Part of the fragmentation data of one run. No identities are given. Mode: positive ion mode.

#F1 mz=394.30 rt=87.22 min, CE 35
- 379.228  296
- 377.141  1000
- 376.050  910
- 358.916  135
- 348.206  103
- 340.935  268
- 285.255  318
- 282.160  347
- 235.040  165
- 199.080  354

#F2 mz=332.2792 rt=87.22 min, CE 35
- 315.007  1000
- 314.083  276
- 297.205  128
- 279.192  358
- 275.048  175
- 237.015  232
- 193.031  149
- 172.189  78
- 135.043  207
- 127.022  133

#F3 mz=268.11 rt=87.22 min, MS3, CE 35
- 252.226  73
- 212.135  1000

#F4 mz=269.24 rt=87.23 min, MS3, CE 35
- 253.200  227
- 252.220  69
- 213.097  1000
- 212.133  384
- 184.083  60
- 150.204  21

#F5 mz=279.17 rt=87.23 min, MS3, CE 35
- 261.217  1000
- 243.151  306
- 236.994  160
- 235.090  89
- 233.321  64
- 221.204  378
- 219.363  53
- 203.318  78
- 201.067  42
- 197.364  285
- 195.083  39
- 187.058  33
- 184.905  37
- 182.825  265
- 177.184  125
- 169.122  68
- 167.311  82
- 159.074  55
- 149.163  133
- 137.115  262
- 135.038  120
- 133.147  63
- 123.167  65
- 119.030  58
- 110.994  178
- 95.059  53
- 93.182  94
- 81.141  87

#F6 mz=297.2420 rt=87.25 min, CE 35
- 279.163  1000
- 261.135  53
- 255.164  39
- 251.235  51
- 239.292  188
- 237.215  113
- 233.279  49
- 225.081  21
- 221.275  84
- 213.055  28
- 211.073  47
- 203.252  38
- 199.243  23
- 197.130  103
- 183.079  46
- 152.834  42

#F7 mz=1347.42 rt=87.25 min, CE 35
- 1115.729  1000
- 741.308  875

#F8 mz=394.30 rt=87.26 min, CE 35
- 380.278  45
- 376.024  1000
- 371.310  149
- 363.078  296
- 357.150  162
- 353.313  96
- 345.275  189
- 341.409  994
- 331.208  279
- 311.183  348
- 309.204  96
- 276.242  319
- 271.040  103
- 267.913  90
- 247.267  242
- 236.971  130
- 195.122  84
- 193.154  54
- 132.986  180
- 123.029  62

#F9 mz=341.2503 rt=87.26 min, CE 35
- 325.221  1000
- 307.199  38
- 305.912  22
- 301.291  38
- 293.720  28
- 271.959  34
- 192.020  30
- 122.990  26

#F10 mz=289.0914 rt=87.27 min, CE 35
- 280.323  220
- 271.064  1000
- 259.219  28
- 253.093  335
- 242.994  117
- 235.011  74
- 229.236  79
- 225.094  21
- 222.956  91
- 215.104  52
- 205.216  21
- 201.104  61
- 199.085  45
- 193.088  45
- 191.023  25
- 180.919  66
- 169.039  37
- 165.085  50
- 162.970  70
- 150.994  42
- 144.947  119
- 140.967  28
- 139.168  62
- 126.991  737
- 110.056  22
- 108.895  46
- 104.887  35
- 94.885  31

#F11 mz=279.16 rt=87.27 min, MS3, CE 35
- 261.354  1000
- 243.347  352
- 237.197  286
- 235.041  54
- 221.053  337
- 218.912  54
- 203.169  270
- 200.927  80
- 193.236  77
- 191.147  82
- 183.115  125
- 178.901  196
- 167.183  136
- 163.126  237
- 161.351  55
- 159.004  80
- 152.860  242
- 147.102  196
- 135.139  204
- 133.082  55
- 123.213  54
- 111.080  247
- 104.933  74
- 100.642  133
- 97.097  290
- 95.225  98
- 92.995  51
- 81.007  65

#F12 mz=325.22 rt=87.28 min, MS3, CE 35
- 307.383  1000
- 297.303  44
- 249.369  31
- 247.258  165
- 241.236  48
- 225.271  25
- 223.163  28
- 205.329  35
- 197.140  30
- 185.203  49
- 173.117  25
- 171.079  130
- 167.206  28
- 165.027  22
- 157.064  104
- 137.163  30
- 129.972  20
- 97.000  24

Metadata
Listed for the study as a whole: food metagenome, blank sample
Instrument: LTQ-FT (Thermo Fisher Scientific)
This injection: food: Honey; organism: food metagenome
Title: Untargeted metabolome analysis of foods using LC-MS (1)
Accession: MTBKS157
